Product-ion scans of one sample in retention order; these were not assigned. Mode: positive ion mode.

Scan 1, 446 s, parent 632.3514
strong (>30%): 550.2829 568.2952 569.3043 586.3043 587.3116
medium (5-30%): 533.2892 551.2863 552.2915 570.3004 588.3082
weak (<5%): 335.1919 532.2579

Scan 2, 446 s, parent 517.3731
strong (>30%): 517.3695
medium (5-30%): 136.0401 136.1243 154.0492 177.1287 178.1319 216.1801 251.1096 334.1801 342.2856 496.3275 497.3579 499.3540 500.3434
weak (<5%): 121.1030 122.0997 134.9008 159.1127 219.0862 244.2124 343.2896

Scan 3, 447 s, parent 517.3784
strong (>30%): 517.3712
medium (5-30%): 81.0712 95.0848 107.0850 164.1506 176.1488 294.9867 321.2783 325.2806 343.2910 484.3564 496.3342

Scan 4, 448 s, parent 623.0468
strong (>30%): 477.9918 540.0056
medium (5-30%): 269.9375 331.9544 333.9520 393.9718 413.9765 415.9737 455.9880 457.9826 475.9948 478.9877 541.0089 558.0192

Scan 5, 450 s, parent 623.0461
strong (>30%): 540.0064 558.0176
medium (5-30%): 331.9550 351.9605 353.9547 393.9677 413.9784 415.9736 455.9867 475.9928 477.9909 541.0129
weak (<5%): 289.9444

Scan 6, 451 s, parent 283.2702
strong (>30%): 69.0700 79.0545 81.0704 83.0859 91.0549 93.0705 95.0869 97.0657 107.0853 109.1006 121.1009 135.1170
medium (5-30%): 67.0540 71.0858 83.0507 96.0863 97.1007 105.0714 111.0813 125.0957 139.1129 149.1355

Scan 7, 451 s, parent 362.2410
strong (>30%): 108.0443 136.0400 152.0351
medium (5-30%): 81.0693 83.0866 95.0854 97.1020 106.0299 109.1027 121.1028 134.0226 137.0427 149.1355 154.0502 204.0670 218.0818 278.1427 339.2214 344.2225 357.2314 359.2638 360.2609

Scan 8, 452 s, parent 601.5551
strong (>30%): 247.2443 265.2534 283.2639
medium (5-30%): 121.1009 125.0971 129.0905 135.1176 139.1123 149.1333 153.1280 163.1478 167.1441 177.1648 181.1592 185.1536 191.1777 195.1785 209.1927 213.1868 248.2470 266.2559 284.2672

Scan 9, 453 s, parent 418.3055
strong (>30%): 136.0396 137.0589 152.0361 339.2218
medium (5-30%): 81.0710 108.0447 109.1018 110.0612 111.1183 121.1018 137.0400 149.1315 154.0508 180.0312 190.0471 204.0640 218.0828 232.0979 274.1446 321.2081 357.2337 400.2836

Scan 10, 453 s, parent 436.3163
strong (>30%): 136.0394 152.0342 400.2870 418.2938 419.3004
medium (5-30%): 95.0860 108.0450 134.0249 135.1161 137.0438 154.0493 180.0300 204.0668 218.0804 232.0983 246.1140 250.1120 260.1300 264.1226 274.1466 339.2214 401.2903

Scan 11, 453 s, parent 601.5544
strong (>30%): 247.2424 265.2530 283.2628
medium (5-30%): 115.0749 125.0958 135.1165 139.1126 149.1321 153.1286 163.1498 167.1433 177.1640 181.1595 185.1547 191.1815 195.1739 199.1704 209.1898 213.1870 248.2484 266.2594 284.2668

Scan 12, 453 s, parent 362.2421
strong (>30%): 136.0393 152.0347
medium (5-30%): 69.0679 83.0846 97.1013 107.0874 108.0450 110.0587 134.0248 135.1173 149.1317 154.0470 164.0344 191.1736 204.0637 218.0826 302.1725 305.2308 321.2100 339.2266 344.2245 357.2503

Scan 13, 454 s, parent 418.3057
strong (>30%): 136.0403 137.0610 339.2213
medium (5-30%): 79.0544 81.0676 95.0862 97.1016 108.0436 110.0597 121.1042 134.0248 137.0449 152.0350 154.0486 165.0916 204.0699 218.0822 232.0944 321.2099 340.2307 357.2310 400.2853

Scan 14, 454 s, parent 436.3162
strong (>30%): 136.0396 154.0501 418.2941
medium (5-30%): 83.0866 95.0862 108.0454 109.1021 134.0235 137.0431 152.0356 180.0302 204.0676 218.0825 232.0968 246.1113 260.1273 278.1424 292.1546 339.2223 357.2322 400.2845 419.2990

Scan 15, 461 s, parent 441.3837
strong (>30%): 165.0922
medium (5-30%): 83.0844 95.0867 107.0835 119.0835 121.1002 123.1163 135.1154 137.0968 147.1154 149.1315 153.1307 163.1500 175.1503 189.1638 201.1624 203.1797 213.1636 217.1569 217.1953 229.1992 241.1944

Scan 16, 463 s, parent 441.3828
strong (>30%): 165.0916
medium (5-30%): 93.0695 95.0857 105.0700 107.0864 109.1020 110.1081 111.0814 119.0867 121.1010 133.1015 135.1161 137.0970 139.1120 147.1155 159.1184 161.1331 163.1477 175.1485 201.1649 203.1803 229.1925

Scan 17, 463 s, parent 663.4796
strong (>30%): 495.2625

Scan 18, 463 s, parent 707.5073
strong (>30%): 251.0462 288.8844

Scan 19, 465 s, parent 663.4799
strong (>30%): 343.2229 495.2570

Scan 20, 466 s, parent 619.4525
strong (>30%): 477.9872 540.0075 558.0173
medium (5-30%): 321.2390 329.9595 331.9553 351.9632 353.9597 393.9703 413.9768 415.9730 455.9861 457.9786 475.9963 541.0093
weak (<5%): 290.9272 559.0213

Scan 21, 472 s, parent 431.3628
strong (>30%): 151.0767
medium (5-30%): 90.9770 152.0779 217.1248 313.1774

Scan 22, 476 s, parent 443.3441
strong (>30%): 157.0161 165.0925 261.1398
medium (5-30%): 145.1017 323.9861

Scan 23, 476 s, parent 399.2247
strong (>30%): 287.1216 361.3089

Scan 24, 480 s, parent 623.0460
strong (>30%): 540.0065 558.0186
medium (5-30%): 269.9377 331.9573 351.9593 393.9704 395.9694 413.9788 415.9720 455.9912 457.9819 475.9926 477.9917 478.9842 541.0062
weak (<5%): 290.9312

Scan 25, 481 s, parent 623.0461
strong (>30%): 477.9894 540.0051 558.0161
medium (5-30%): 331.9535 393.9699 413.9773 415.9730 455.9852 457.9792 475.9980 541.0071

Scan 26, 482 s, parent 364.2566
strong (>30%): 136.0394
medium (5-30%): 95.0864 108.0460 110.0608 154.0503 346.2340
weak (<5%): 109.1027 138.0560 211.2045

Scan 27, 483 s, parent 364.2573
strong (>30%): 108.0448 136.0396
medium (5-30%): 71.0859 85.1015 95.0878 109.1019 110.0600 137.0422 154.0523 346.2379
weak (<5%): 80.0503 90.9800

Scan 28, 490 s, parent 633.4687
strong (>30%): 516.8442

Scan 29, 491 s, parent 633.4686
strong (>30%): 294.0212

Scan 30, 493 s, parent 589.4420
strong (>30%): 123.0798 194.9328

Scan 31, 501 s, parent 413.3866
strong (>30%): 149.0968 189.1281
medium (5-30%): 93.0702 105.0698 150.1003 174.1053 175.1112 190.1302 203.1455 295.2065 313.2009 331.2141
weak (<5%): 349.2412

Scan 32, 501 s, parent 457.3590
strong (>30%): 165.0924 295.1927 313.2113 331.2113 416.2491

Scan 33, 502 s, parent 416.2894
strong (>30%): 136.0388 149.0967 152.0346 189.1288
medium (5-30%): 67.0574 81.0689 95.0875 108.0447 109.1017 110.0604 121.1015 134.0246 135.1165 137.0443 150.0988 154.0499 204.0668 218.0817 232.0955 246.1147 260.1295 295.1969

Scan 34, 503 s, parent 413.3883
strong (>30%): 136.0389 149.0957 152.0354 189.1276
medium (5-30%): 91.0550 95.0856 108.0429 109.1019 110.0642 121.1002 134.0242 137.0424 161.1320 180.0312 190.1335 202.0867 204.0769 218.0827 236.0941 244.1011 295.1955 331.2119

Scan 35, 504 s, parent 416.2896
strong (>30%): 136.0398 149.0961 152.0347
medium (5-30%): 69.0702 79.0551 81.0701 83.0856 91.0552 95.0866 109.1028 110.0615 121.1007 133.1006 134.0262 154.0502 189.1277 190.1299 204.0674 218.0804 232.0950 260.1332 413.3284

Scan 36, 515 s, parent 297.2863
strong (>30%): 69.0706 79.0555 81.0712 83.0866 91.0548 93.0714 95.0860 97.0651 97.1023 107.0853 121.1032 135.1175 149.1339
medium (5-30%): 55.0544 67.0551 83.0485 108.0901 109.1026 111.1170 122.1032 125.0982 177.1656

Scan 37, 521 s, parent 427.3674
strong (>30%): 165.0911
medium (5-30%): 81.0706 83.0862 97.1026 121.1037 137.0957 149.0953 166.0940 177.0910 191.1085 205.1209
weak (<5%): 69.0698 109.0999 163.1125 189.0938 231.1374

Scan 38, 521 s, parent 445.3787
strong (>30%): 165.0911
medium (5-30%): 81.0721 119.0850 142.9710 149.0975 166.0946 177.0912 184.8870 189.0931 191.1119 199.1120 205.1202 217.1223 219.1367 231.1362 242.8620

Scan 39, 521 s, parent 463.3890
strong (>30%): 165.0914
medium (5-30%): 149.0969 163.1137 166.0926 175.1122 177.0928 189.1299 191.1086 201.1301 203.1062 205.1219 231.1370 427.3565
weak (<5%): 83.0857 189.0909 206.1262

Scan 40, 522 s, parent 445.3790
strong (>30%): 165.0914
medium (5-30%): 80.9485 93.0705 109.1006 111.1159 135.0800 145.1000 149.0953 163.1129 166.0972 167.0997 175.1149 177.0918 184.8910 185.1349 189.0930 189.1268 191.1048 203.1057 203.1418 205.1229 214.1327

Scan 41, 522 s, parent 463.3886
strong (>30%): 165.0918
medium (5-30%): 69.0713 95.0852 123.1184 149.0975 163.1139 166.0928 177.0915 191.1090 203.1062 205.1227 219.1364 231.1395 427.3597
weak (<5%): 97.1027 175.1114 199.1150 203.1418

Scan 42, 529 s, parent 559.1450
strong (>30%): 179.1062 184.8885 357.0700

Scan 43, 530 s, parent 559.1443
strong (>30%): 184.8898 209.0325 356.0618

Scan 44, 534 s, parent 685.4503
strong (>30%): 305.1495

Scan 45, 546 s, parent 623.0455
strong (>30%): 477.9886 540.0067
medium (5-30%): 331.9533 353.9557 393.9727 413.9851 415.9726 455.9850 457.9843 475.9956 541.0103 558.0167
weak (<5%): 287.9485 291.9383

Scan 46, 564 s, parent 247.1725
strong (>30%): 124.0870
medium (5-30%): 66.0343 107.0612 120.9674 125.0904 148.0878 165.1116
weak (<5%): 116.9711

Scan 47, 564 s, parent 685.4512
strong (>30%): 76.9350 208.8952 216.9216 369.3603 683.5195

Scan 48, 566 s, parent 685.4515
strong (>30%): 216.9188 217.0759 284.8128

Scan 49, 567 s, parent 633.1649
strong (>30%): 285.0092 304.9382 357.0722 358.0657

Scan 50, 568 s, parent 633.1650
strong (>30%): 82.9471 184.8962 223.0641 224.0687 225.0592 285.0140 288.0091 299.0589 301.0628 351.1380 355.0665 357.0719 361.0314
medium (5-30%): 300.0590 433.3554

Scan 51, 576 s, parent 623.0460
strong (>30%): 477.9907 540.0065
medium (5-30%): 331.9564 393.9695 413.9793 415.9738 455.9860 475.9943 541.0071 558.0191
weak (<5%): 247.9319

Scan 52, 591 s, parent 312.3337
strong (>30%): 74.0602 88.0768 93.0697 97.0636 102.0928 114.0935 116.1074 121.1059 144.1386
medium (5-30%): 79.0563 80.9526 83.0864 109.0654 172.1678 218.8709

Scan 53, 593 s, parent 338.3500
strong (>30%): 69.0702 81.0702 83.0863 86.0606 93.0702 95.0858 97.0652 97.1018 100.0761 107.0860 111.0814 114.0917 121.1020 135.1173 149.1326
medium (5-30%): 67.0553 71.0862 79.0545 91.0545 109.1018 125.0964 139.1131

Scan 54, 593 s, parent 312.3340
strong (>30%): 83.0849 85.1024 88.0769 97.1007 102.0903 111.0793 214.2204
medium (5-30%): 67.0532 95.0862 105.0720 107.0812 111.1158 116.1071 121.1070

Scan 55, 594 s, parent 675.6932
strong (>30%): 338.3416
medium (5-30%): 111.1185 114.0934 135.1167 149.1331 198.1849 240.2332 303.3079 321.3158 322.3189 339.3481
weak (<5%): 83.0853 95.0871 97.1013 109.1021 226.2160

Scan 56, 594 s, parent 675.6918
strong (>30%): 338.3424
medium (5-30%): 111.1170 135.1178 303.3055 321.3161 322.3197 339.3455
weak (<5%): 97.1015 114.0922

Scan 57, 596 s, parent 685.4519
strong (>30%): 197.0723 200.9640 242.8465 279.0797 323.1484

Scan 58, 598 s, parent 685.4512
strong (>30%): 80.9476 97.0629 184.8904 360.3266

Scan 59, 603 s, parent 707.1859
strong (>30%): 73.0476 82.9468 132.9858 167.0564 197.0791 223.0661 224.0659 225.0596 284.8134 300.0608 341.0437 355.0717 356.0732 357.0741 358.0654 359.0273 360.3278 373.1035 374.0983 430.0913 431.0974 551.3422

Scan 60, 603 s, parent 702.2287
strong (>30%): 299.0629 355.0703 356.0708 371.1013 429.0878
medium (5-30%): 73.0481 149.0453 223.0641 224.0675 225.0602 281.0526 341.1510 357.0674 359.0256 360.0335 360.3305 372.1022 395.1976 431.0919 444.7087 445.1313 472.9758

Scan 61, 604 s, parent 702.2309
strong (>30%): 223.0619 355.0699 356.0678 359.0268 371.1009
medium (5-30%): 167.0571 224.0667 225.0438 266.9977 281.0547 282.0531 285.0125 299.0598 300.0621 341.0177 358.0685 360.0261 362.0281 429.0926 430.0909 431.0825 445.1214

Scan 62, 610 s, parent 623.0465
strong (>30%): 477.9879 540.0050 558.0201
medium (5-30%): 331.9554 351.9582 393.9705 413.9748 415.9683 455.9877 475.9946 541.0073

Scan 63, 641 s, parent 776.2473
strong (>30%): 223.0651 299.0623 355.0709 356.0719 357.0689 371.0996
medium (5-30%): 224.0658 225.0444 225.0681 281.0491 285.0126 298.0865 300.0624 341.0245 359.0295 372.1030 373.0987 429.0846 430.0867 431.0891 445.1235 446.1218

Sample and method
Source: Homo sapiens
Acquired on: maXis
Preparation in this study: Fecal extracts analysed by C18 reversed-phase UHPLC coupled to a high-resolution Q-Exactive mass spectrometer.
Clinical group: ulcerative colitis
Material: feces
Title: IBD Severity Part 2 Human Samples
Tags: Human, IBD, Fecal, Serum
Accession: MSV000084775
